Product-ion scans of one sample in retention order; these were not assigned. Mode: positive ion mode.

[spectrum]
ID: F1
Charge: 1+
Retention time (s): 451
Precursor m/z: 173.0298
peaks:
- (122.0194 100)
- (150.0141 85)
- (99.0036 49)
- (132.0036 19)
- (97.0080 14)
- (173.0300 9)
- (78.9975 8)
- (80.9932 8)
- (60.9871 7)
- (145.0351 5)
- (104.0090 4)
- (89.0390 4)
- (56.9654 3)
- (81.0704 3)
- (131.0857 3)
- (93.0371 2)
- (143.0855 2)
- (158.1088 2)
- (145.1010 2)
- (75.0266 2)
- (120.0237 2)
- (91.0548 1)

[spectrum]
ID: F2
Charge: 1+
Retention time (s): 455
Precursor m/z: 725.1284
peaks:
- (207.0649 100)
- (91.0546 48)
- (269.0393 33)
- (119.0492 31)
- (175.0388 28)
- (147.0439 20)
- (174.0310 9)
- (254.0165 9)
- (225.0134 9)
- (192.0414 7)
- (146.0361 6)
- (385.0508 5)
- (149.0233 5)
- (65.0392 4)
- (118.0415 4)
- (89.0391 3)
- (272.0270 3)
- (207.9655 3)
- (179.0701 3)
- (160.9821 2)
- (132.0206 2)
- (277.0313 2)

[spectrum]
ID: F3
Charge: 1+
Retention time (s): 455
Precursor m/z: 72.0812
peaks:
- (72.0814 100)
- (55.0549 43)
- (57.0579 16)
- (53.0393 1)
- (56.0501 1)
- (55.0185 1)

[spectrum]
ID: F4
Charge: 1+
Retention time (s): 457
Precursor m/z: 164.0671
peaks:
- (100.0247 100)
- (118.0350 40)
- (82.0143 18)
- (123.0405 10)
- (141.0507 9)
- (105.0371 5)
- (136.0454 4)
- (140.0296 4)
- (136.0756 3)
- (141.0330 3)
- (91.0547 3)
- (164.0705 2)
- (149.0234 2)
- (77.0061 2)
- (119.0857 1)
- (58.9984 1)
- (159.0613 1)

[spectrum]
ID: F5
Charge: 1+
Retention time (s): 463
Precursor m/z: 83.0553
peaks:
- (56.0501 100)
- (67.0296 7)
- (60.3944 6)
- (50.0578 6)
- (63.7340 5)
- (69.7123 5)
- (66.1763 5)

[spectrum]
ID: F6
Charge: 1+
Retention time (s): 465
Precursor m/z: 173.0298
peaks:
- (122.0193 100)
- (150.0141 84)
- (99.0036 50)
- (132.0035 18)
- (97.0079 11)
- (60.9871 10)
- (80.9931 9)
- (78.9975 9)
- (173.0299 7)
- (104.0089 5)
- (145.0350 5)
- (90.9036 4)
- (149.9403 2)
- (108.9879 1)
- (126.9982 1)
- (120.0236 1)

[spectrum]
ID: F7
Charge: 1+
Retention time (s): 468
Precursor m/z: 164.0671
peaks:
- (100.0247 100)
- (118.0350 42)
- (82.0142 15)
- (123.0405 12)
- (141.0508 9)
- (136.0454 6)
- (140.0296 3)
- (141.0332 3)
- (105.0370 3)
- (159.0614 1)
- (91.0546 1)
- (56.9654 1)
- (58.9984 1)

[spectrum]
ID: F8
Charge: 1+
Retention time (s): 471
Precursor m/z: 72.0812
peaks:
- (72.0813 100)
- (55.0549 40)
- (57.0579 15)
- (56.0501 2)
- (53.0392 1)
- (55.0185 1)

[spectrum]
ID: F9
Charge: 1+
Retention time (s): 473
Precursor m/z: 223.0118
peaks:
- (176.9804 100)
- (199.9963 44)
- (114.0374 24)
- (158.9698 18)
- (71.9908 15)
- (194.9910 10)
- (178.0352 8)
- (174.9849 6)
- (55.0549 5)
- (216.8504 4)
- (181.9856 4)
- (216.8426 3)
- (156.9745 3)
- (140.9595 3)
- (149.0231 2)
- (119.0527 2)
- (209.0115 2)
- (109.1012 2)
- (175.1862 2)
- (163.1113 2)
- (109.0982 2)
- (102.9492 2)

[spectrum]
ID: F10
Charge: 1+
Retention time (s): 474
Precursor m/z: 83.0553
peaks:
- (56.0501 100)
- (67.0296 11)
- (74.0602 6)
- (71.0863 6)

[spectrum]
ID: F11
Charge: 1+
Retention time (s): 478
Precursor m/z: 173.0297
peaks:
- (122.0193 100)
- (150.0141 88)
- (99.0036 48)
- (132.0036 20)
- (97.0079 13)
- (78.9975 10)
- (80.9932 9)
- (60.9871 9)
- (173.0300 8)
- (145.0351 6)
- (104.0088 5)
- (90.9036 4)
- (149.9403 3)
- (120.0239 1)
- (93.0371 1)

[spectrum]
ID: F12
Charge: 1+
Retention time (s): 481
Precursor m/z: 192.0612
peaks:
- (128.0193 100)
- (100.0247 43)
- (105.0035 33)
- (86.9931 27)
- (68.9827 19)
- (146.0297 15)
- (82.0143 13)
- (151.0351 12)
- (118.0349 10)
- (110.0088 10)
- (68.9527 9)
- (169.0345 5)
- (123.0140 4)
- (123.9644 4)
- (123.0404 4)
- (140.0297 3)
- (105.0701 3)
- (150.0771 2)
- (64.9279 1)
- (108.0890 1)
- (68.9431 1)
- (59.9746 1)

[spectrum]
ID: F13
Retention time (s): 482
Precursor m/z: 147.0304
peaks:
- (124.0150 100)
- (123.9644 31)
- (64.9279 30)
- (97.0079 16)
- (60.9871 12)
- (147.0307 12)
- (78.9976 11)
- (142.0253 11)
- (56.0582 6)
- (55.0548 5)
- (122.0194 5)
- (61.0113 4)
- (91.0546 3)
- (83.0690 3)
- (99.0035 3)
- (119.0856 2)
- (65.0062 2)
- (120.0556 2)
- (105.9540 2)
- (106.0045 2)
- (102.0455 2)
- (99.0638 2)

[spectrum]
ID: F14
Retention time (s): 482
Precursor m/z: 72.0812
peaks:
- (72.0814 100)
- (55.0549 45)
- (57.0580 17)
- (56.0501 1)
- (53.0392 1)
- (55.0185 1)

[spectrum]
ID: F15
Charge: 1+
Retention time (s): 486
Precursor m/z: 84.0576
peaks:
- (84.0561 100)
- (56.0501 16)
- (72.8894 1)

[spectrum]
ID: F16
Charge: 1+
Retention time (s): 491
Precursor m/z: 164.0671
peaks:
- (100.0247 100)
- (118.0350 44)
- (82.0142 15)
- (123.0404 13)
- (141.0507 10)
- (136.0454 5)
- (140.0297 4)
- (141.0329 3)
- (105.0371 3)
- (159.0614 2)
- (91.0546 2)
- (119.0856 1)
- (58.9984 1)

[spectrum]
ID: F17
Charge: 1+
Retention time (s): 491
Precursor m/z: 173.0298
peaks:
- (122.0194 100)
- (150.0141 79)
- (99.0036 50)
- (132.0036 18)
- (97.0080 14)
- (173.0300 8)
- (78.9975 8)
- (60.9871 7)
- (80.9932 7)
- (145.0351 7)
- (104.0089 4)
- (90.9036 4)
- (149.9403 2)
- (120.0237 2)
- (126.9982 1)

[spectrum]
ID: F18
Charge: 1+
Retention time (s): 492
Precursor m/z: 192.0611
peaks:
- (128.0193 100)
- (100.0247 44)
- (105.0035 29)
- (86.9931 27)
- (68.9827 17)
- (146.0297 16)
- (151.0352 12)
- (118.0350 10)
- (82.0142 10)
- (110.0088 10)
- (169.0344 6)
- (68.9527 5)
- (123.9644 5)
- (123.0140 4)
- (64.9279 2)
- (68.9433 2)
- (118.9844 2)
- (140.0296 2)
- (169.0459 2)
- (72.9378 2)
- (169.0291 2)
- (134.1043 2)

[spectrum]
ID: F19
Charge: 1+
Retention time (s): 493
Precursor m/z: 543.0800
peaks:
- (98.9757 100)
- (116.9860 45)
- (56.9654 33)
- (304.0884 27)
- (286.0778 26)
- (332.9614 23)
- (158.9962 11)
- (134.9964 10)
- (327.1042 5)
- (177.0067 5)
- (140.0019 4)
- (314.9513 4)
- (270.0829 3)
- (110.9755 3)
- (84.9601 3)
- (355.9781 3)
- (128.9859 3)
- (246.0833 2)
- (228.0729 2)
- (502.0535 2)
- (350.9722 2)
- (253.0050 2)

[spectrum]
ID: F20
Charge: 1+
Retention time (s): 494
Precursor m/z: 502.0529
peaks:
- (98.9757 100)
- (116.9861 40)
- (56.9654 30)
- (304.0883 22)
- (332.9615 17)
- (286.0778 17)
- (158.9964 10)
- (134.9964 9)
- (177.0068 6)
- (140.0017 4)
- (327.1039 3)
- (314.9510 3)
- (228.0723 3)
- (128.9859 3)
- (270.0832 2)
- (355.9773 2)
- (192.9842 2)
- (253.0050 2)
- (174.9735 2)
- (246.0833 2)
- (110.9756 2)
- (237.0278 2)

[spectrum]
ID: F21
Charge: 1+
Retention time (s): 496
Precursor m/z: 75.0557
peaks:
- (75.0558 100)
- (58.0294 30)
- (57.0453 22)
- (53.4655 1)
- (56.4701 1)

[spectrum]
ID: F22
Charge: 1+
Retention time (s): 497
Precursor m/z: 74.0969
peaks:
- (74.0970 100)
- (56.0501 12)
- (57.0341 5)
- (57.0705 2)
- (53.0029 1)
- (58.0339 1)
- (63.9480 1)

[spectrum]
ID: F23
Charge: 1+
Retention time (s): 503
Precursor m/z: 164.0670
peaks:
- (100.0246 100)
- (118.0350 41)
- (82.0142 15)
- (123.0404 14)
- (141.0506 9)
- (136.0454 4)
- (140.0296 4)
- (105.0371 3)
- (159.0613 2)
- (141.0327 2)
- (58.9984 1)
- (56.9654 1)

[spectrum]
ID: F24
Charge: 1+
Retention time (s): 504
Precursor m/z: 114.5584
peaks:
- (71.0296 100)
- (62.0244 23)
- (100.0247 5)
- (67.0297 5)
- (80.0348 3)
- (94.0455 2)
- (69.0705 2)
- (101.0198 2)
- (72.0812 2)
- (55.0548 2)
- (79.0547 2)
- (66.9535 1)

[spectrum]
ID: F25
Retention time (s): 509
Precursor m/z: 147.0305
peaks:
- (124.0149 100)
- (123.9644 31)
- (64.9278 30)
- (97.0079 16)
- (147.0307 13)
- (60.9870 12)
- (78.9975 11)
- (142.0254 10)
- (56.0581 6)
- (122.0192 4)
- (55.0548 4)
- (61.0112 3)
- (105.9539 3)
- (99.0034 3)
- (65.0061 2)
- (91.0546 2)
- (83.0689 2)
- (102.0457 2)
- (106.0044 2)
- (119.0683 2)
- (87.0267 1)
- (105.0701 1)

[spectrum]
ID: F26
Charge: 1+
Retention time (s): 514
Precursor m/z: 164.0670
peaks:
- (100.0247 100)
- (118.0350 45)
- (82.0142 15)
- (123.0403 12)
- (141.0507 8)
- (136.0454 5)
- (140.0296 3)
- (105.0372 3)
- (141.0329 3)
- (159.0615 2)
- (91.0547 1)
- (58.9984 1)
- (164.0707 1)

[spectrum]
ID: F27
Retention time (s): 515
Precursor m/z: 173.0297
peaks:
- (122.0194 100)
- (150.0141 85)
- (99.0036 51)
- (132.0036 17)
- (97.0080 16)
- (78.9975 11)
- (173.0300 10)
- (60.9871 8)
- (145.0351 7)
- (80.9932 7)
- (90.9036 4)
- (104.0088 4)
- (149.9403 2)
- (126.9982 1)
- (120.0237 1)
- (108.9879 1)

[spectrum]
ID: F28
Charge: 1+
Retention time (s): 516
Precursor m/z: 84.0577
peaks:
- (84.0561 100)
- (56.0501 15)
- (67.0296 2)

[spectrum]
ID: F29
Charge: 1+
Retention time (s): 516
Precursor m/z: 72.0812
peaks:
- (72.0813 100)
- (55.0549 42)
- (57.0579 15)
- (56.0501 1)
- (53.0393 1)

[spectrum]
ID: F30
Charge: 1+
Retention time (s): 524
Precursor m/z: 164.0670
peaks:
- (100.0247 100)
- (118.0351 41)
- (82.0143 15)
- (123.0404 14)
- (141.0507 9)
- (136.0454 5)
- (140.0299 3)
- (141.0330 2)
- (159.0614 2)
- (105.0370 2)
- (91.0547 1)
- (58.9984 1)
- (56.9654 1)

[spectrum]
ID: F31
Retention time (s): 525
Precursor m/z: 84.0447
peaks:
- (84.0449 100)
- (56.0501 16)
- (67.0296 3)
- (68.9820 1)
- (66.0655 1)

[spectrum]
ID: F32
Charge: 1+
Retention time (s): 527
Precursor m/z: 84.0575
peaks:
- (84.0561 100)
- (56.0501 18)
- (67.0296 2)
- (77.8946 1)

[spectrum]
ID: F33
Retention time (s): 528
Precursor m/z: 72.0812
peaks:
- (72.0813 100)
- (55.0549 44)
- (57.0579 16)
- (53.0392 1)
- (56.0501 1)
- (55.0185 1)

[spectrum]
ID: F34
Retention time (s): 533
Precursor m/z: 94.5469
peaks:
- (71.0297 100)
- (72.0284 46)
- (62.0245 31)
- (83.0377 17)
- (63.0232 12)
- (74.0327 11)
- (83.0150 5)
- (83.0395 5)
- (60.0220 5)
- (82.0142 4)
- (80.0348 4)
- (51.0169 3)
- (74.0341 3)
- (58.9985 2)
- (80.9371 2)
- (58.9399 2)

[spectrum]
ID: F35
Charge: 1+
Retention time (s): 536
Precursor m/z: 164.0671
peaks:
- (100.0247 100)
- (118.0350 42)
- (82.0142 15)
- (123.0404 15)
- (141.0507 9)
- (136.0454 4)
- (140.0296 3)
- (105.0372 2)
- (141.0329 2)
- (58.9984 2)
- (159.0614 1)
- (91.0547 1)
- (56.9655 1)
- (164.0665 1)

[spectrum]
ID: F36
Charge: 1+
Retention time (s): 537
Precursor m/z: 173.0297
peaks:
- (122.0193 100)
- (150.0141 83)
- (99.0036 51)
- (132.0036 16)
- (97.0080 12)
- (173.0300 10)
- (145.0351 8)
- (78.9975 7)
- (60.9871 7)
- (80.9931 6)
- (104.0089 5)
- (90.9036 4)
- (149.9403 2)
- (120.0237 2)
- (126.9982 1)

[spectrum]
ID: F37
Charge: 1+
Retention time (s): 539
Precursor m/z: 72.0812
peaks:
- (72.0813 100)
- (55.0549 43)
- (57.0580 15)
- (56.0501 2)
- (53.0392 1)
- (55.0184 1)

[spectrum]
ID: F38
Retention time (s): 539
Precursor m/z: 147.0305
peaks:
- (124.0150 100)
- (123.9644 30)
- (64.9278 28)
- (97.0079 18)
- (147.0307 14)
- (78.9975 13)
- (142.0254 12)
- (60.9871 11)
- (56.0582 4)
- (55.0549 4)
- (122.0193 4)
- (99.0036 4)
- (61.0113 4)
- (65.0061 3)
- (105.9541 3)
- (106.0047 2)
- (91.0546 2)
- (83.0689 2)
- (120.0236 2)
- (119.0856 2)
- (102.0456 2)
- (88.0301 2)

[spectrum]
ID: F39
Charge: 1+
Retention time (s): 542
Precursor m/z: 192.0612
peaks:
- (128.0193 100)
- (100.0247 40)
- (86.9931 30)
- (105.0035 24)
- (68.9827 20)
- (151.0351 14)
- (82.0143 13)
- (146.0296 12)
- (110.0088 10)
- (118.0350 9)
- (68.9527 8)
- (123.9643 4)
- (169.0344 4)
- (123.0140 3)
- (123.0403 3)
- (105.0700 2)
- (69.0705 2)
- (133.0647 2)
- (68.9433 2)
- (56.9654 2)
- (150.0662 2)
- (121.0284 1)

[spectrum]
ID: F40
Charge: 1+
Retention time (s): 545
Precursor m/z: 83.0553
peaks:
- (56.0501 100)
- (67.0297 14)
- (74.0988 5)
- (52.0546 4)

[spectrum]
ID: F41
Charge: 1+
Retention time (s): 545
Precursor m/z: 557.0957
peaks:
- (98.9757 100)
- (56.9654 41)
- (116.9860 39)
- (300.0935 39)
- (332.9614 22)
- (318.1040 20)
- (134.9964 8)
- (158.9963 8)
- (177.0068 5)
- (341.1201 5)
- (242.0881 5)
- (140.0017 5)
- (314.9510 4)
- (84.9601 3)
- (355.9776 3)
- (260.0988 3)
- (284.0988 3)
- (110.9754 2)
- (350.9720 2)
- (253.0049 2)
- (128.9859 2)
- (174.9733 2)

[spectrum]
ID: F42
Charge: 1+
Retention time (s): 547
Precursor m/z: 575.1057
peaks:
- (98.9757 100)
- (116.9861 38)
- (300.0934 38)
- (56.9654 32)
- (318.1043 22)
- (332.9612 17)
- (134.9964 8)
- (158.9964 7)
- (140.0016 5)
- (84.9602 5)
- (177.0071 5)
- (81.0703 4)
- (242.0885 4)
- (341.1204 4)
- (350.9731 3)
- (355.9767 3)
- (110.9753 3)
- (128.9860 3)
- (227.7684 3)
- (169.1058 3)
- (216.1264 3)
- (222.9922 3)

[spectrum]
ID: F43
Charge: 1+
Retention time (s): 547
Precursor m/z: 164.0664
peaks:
- (100.0247 100)
- (118.0350 43)
- (123.0404 15)
- (82.0142 14)
- (141.0507 10)
- (136.0454 5)
- (140.0296 4)
- (141.0330 2)
- (105.0370 2)
- (91.0546 2)
- (159.0614 2)
- (58.9985 2)
- (164.0665 1)

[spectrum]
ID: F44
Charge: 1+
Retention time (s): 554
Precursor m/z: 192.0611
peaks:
- (128.0193 100)
- (100.0247 45)
- (86.9931 35)
- (105.0035 33)
- (68.9827 26)
- (146.0296 20)
- (82.0143 18)
- (151.0350 16)
- (110.0089 13)
- (118.0351 11)
- (68.9526 5)
- (123.0138 5)
- (169.0344 5)
- (123.9643 4)
- (123.0404 4)
- (68.9433 4)
- (64.9277 2)
- (56.9653 2)
- (140.0293 2)
- (168.0246 1)
- (117.9665 1)

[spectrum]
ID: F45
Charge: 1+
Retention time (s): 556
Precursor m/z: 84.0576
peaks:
- (84.0561 100)
- (56.0501 18)
- (67.0296 2)

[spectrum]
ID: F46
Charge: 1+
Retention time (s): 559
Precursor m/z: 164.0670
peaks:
- (100.0246 100)
- (118.0350 42)
- (123.0404 14)
- (82.0142 14)
- (141.0507 10)
- (136.0453 5)
- (140.0297 3)
- (141.0331 2)
- (105.0370 2)
- (159.0613 2)
- (58.9984 2)
- (91.0545 1)
- (77.0089 1)

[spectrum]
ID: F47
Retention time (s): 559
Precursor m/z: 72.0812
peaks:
- (72.0813 100)
- (55.0548 41)
- (57.0579 15)
- (56.0501 1)
- (53.0392 1)
- (55.0184 1)

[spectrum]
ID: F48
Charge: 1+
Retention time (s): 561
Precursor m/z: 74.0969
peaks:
- (74.0970 100)
- (56.0501 13)
- (57.0341 5)
- (57.0705 2)
- (57.9663 1)

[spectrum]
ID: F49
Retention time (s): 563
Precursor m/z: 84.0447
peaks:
- (84.0449 100)
- (56.0501 20)
- (50.0470 1)

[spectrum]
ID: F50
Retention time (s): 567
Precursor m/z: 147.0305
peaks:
- (124.0150 100)
- (123.9644 24)
- (64.9278 24)
- (97.0079 20)
- (147.0307 16)
- (78.9975 11)
- (142.0253 9)
- (60.9871 8)
- (122.0194 6)
- (56.0582 5)
- (55.0548 4)
- (99.0036 3)
- (83.0689 3)
- (61.0112 3)
- (91.0545 3)
- (65.0062 3)
- (102.0455 2)
- (106.0045 2)
- (120.0238 1)
- (105.9540 1)
- (101.0421 1)
- (99.0637 1)

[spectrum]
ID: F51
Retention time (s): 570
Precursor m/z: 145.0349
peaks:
- (122.0193 100)
- (121.9662 30)
- (62.9297 24)
- (97.0080 20)
- (78.9976 19)
- (60.9871 16)
- (145.0350 8)
- (99.0036 3)
- (75.0266 3)
- (103.9558 3)
- (120.0237 3)
- (93.0370 3)
- (104.0090 2)
- (140.0297 2)
- (80.9932 1)
- (102.0133 1)
- (86.0605 1)

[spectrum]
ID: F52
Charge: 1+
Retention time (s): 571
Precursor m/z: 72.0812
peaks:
- (72.0813 100)
- (55.0548 41)
- (57.0579 16)
- (56.0501 1)
- (53.0393 1)

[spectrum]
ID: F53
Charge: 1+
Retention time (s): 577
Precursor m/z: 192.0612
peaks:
- (128.0193 100)
- (100.0246 40)
- (105.0035 31)
- (86.9931 31)
- (68.9827 18)
- (146.0296 18)
- (151.0351 14)
- (118.0350 11)
- (110.0088 10)
- (82.0142 10)
- (68.9526 6)
- (169.0344 5)
- (123.0405 4)
- (123.9644 3)
- (123.0139 2)
- (118.9840 2)
- (56.9654 2)
- (68.9433 2)
- (140.0296 2)
- (154.9076 1)
- (169.0454 1)
- (105.0703 1)

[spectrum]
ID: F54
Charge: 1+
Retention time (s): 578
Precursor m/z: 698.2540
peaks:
- (522.2227 100)
- (490.1966 91)
- (462.2018 85)
- (523.2305 59)
- (463.2090 44)
- (434.2063 42)
- (491.2040 36)
- (211.0863 34)
- (472.1857 32)
- (327.1330 32)
- (494.2281 31)
- (377.1725 31)
- (225.1018 29)
- (253.0967 27)
- (120.0808 23)
- (199.0862 23)
- (239.1174 21)
- (304.1437 20)
- (306.1598 20)
- (267.1118 20)
- (302.1284 18)
- (241.0965 18)

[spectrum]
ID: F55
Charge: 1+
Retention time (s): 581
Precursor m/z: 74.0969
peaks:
- (74.0970 100)
- (56.0501 13)
- (57.0341 5)
- (57.0705 2)
- (61.9192 1)

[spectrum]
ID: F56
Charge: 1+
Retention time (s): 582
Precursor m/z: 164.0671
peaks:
- (100.0247 100)
- (118.0350 42)
- (123.0404 17)
- (82.0142 14)
- (141.0507 10)
- (136.0455 5)
- (140.0297 3)
- (159.0615 2)
- (164.0667 2)
- (105.0371 2)
- (58.9984 2)
- (141.0329 2)

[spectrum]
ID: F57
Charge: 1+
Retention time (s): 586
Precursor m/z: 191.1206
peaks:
- (140.0296 100)
- (168.0244 61)
- (176.0577 32)
- (150.0139 23)
- (108.9044 19)
- (116.9662 17)
- (138.0340 16)
- (150.0548 14)
- (167.9769 11)
- (139.9819 11)
- (163.0455 11)
- (80.9456 11)
- (122.0193 10)
- (169.0343 9)
- (146.0632 6)
- (105.9631 5)
- (149.0819 5)
- (167.0550 5)
- (151.0237 5)
- (61.0112 5)
- (99.0035 4)
- (166.0287 4)

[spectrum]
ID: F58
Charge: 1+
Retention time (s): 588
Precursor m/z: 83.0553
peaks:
- (56.0501 100)
- (67.0296 15)
- (56.9123 6)
- (57.8961 6)

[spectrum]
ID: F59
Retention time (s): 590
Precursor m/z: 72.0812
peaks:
- (72.0814 100)
- (55.0549 41)
- (57.0579 15)
- (55.0185 1)
- (56.0502 1)
- (53.0393 1)

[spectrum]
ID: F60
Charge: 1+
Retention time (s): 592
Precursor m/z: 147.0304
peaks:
- (124.0150 100)
- (64.9278 24)
- (123.9644 24)
- (97.0079 18)
- (147.0307 15)
- (78.9975 12)
- (142.0253 10)
- (60.9871 9)
- (56.0582 5)
- (122.0192 4)
- (55.0548 3)
- (99.0035 3)
- (83.0689 3)
- (61.0112 2)
- (105.9541 2)
- (65.0061 2)
- (120.0235 2)
- (102.0456 1)
- (87.0267 1)
- (100.9992 1)
- (106.0046 1)
- (99.0638 1)

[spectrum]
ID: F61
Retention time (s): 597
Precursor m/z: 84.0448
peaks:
- (84.0449 100)
- (56.0501 17)
- (67.0297 2)

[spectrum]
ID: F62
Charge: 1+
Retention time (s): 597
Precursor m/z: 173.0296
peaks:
- (122.0194 100)
- (150.0141 83)
- (99.0036 46)
- (132.0036 19)
- (97.0080 12)
- (173.0301 11)
- (78.9976 9)
- (60.9871 9)
- (145.0351 8)
- (80.9932 7)
- (104.0090 6)
- (90.9036 3)
- (120.0236 2)
- (126.9982 1)
- (149.9403 1)
- (108.9879 1)
- (131.9298 1)

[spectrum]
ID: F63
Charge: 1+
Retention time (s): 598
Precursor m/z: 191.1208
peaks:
- (140.0297 100)
- (168.0245 59)
- (150.0140 22)
- (108.9044 19)
- (138.0340 17)
- (116.9663 15)
- (122.0193 15)
- (163.0455 12)
- (167.9768 11)
- (80.9455 9)
- (139.9820 9)
- (167.0552 7)
- (166.0288 6)
- (105.9632 6)
- (169.0345 5)
- (113.9639 5)
- (149.9305 5)
- (105.0701 5)
- (149.0819 5)
- (146.0633 4)
- (107.0858 4)
- (167.9506 4)

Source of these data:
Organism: Arabidopsis thaliana
Instrument: Q Exactive
Preparation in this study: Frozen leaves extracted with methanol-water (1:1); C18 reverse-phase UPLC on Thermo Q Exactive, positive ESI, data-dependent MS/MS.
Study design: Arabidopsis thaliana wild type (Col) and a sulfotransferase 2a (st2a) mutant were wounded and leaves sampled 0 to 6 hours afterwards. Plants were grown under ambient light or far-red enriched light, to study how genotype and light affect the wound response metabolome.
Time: 0 h after wounding
Genotype: sulfotransferase 2a mutant
Setting: ambient light
Method: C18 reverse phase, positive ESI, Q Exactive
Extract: methanol-water (1:1)
Treatment: wounding
Material: leaves
Data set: Athaliana WT mutant 0-6h positive mode
Accession: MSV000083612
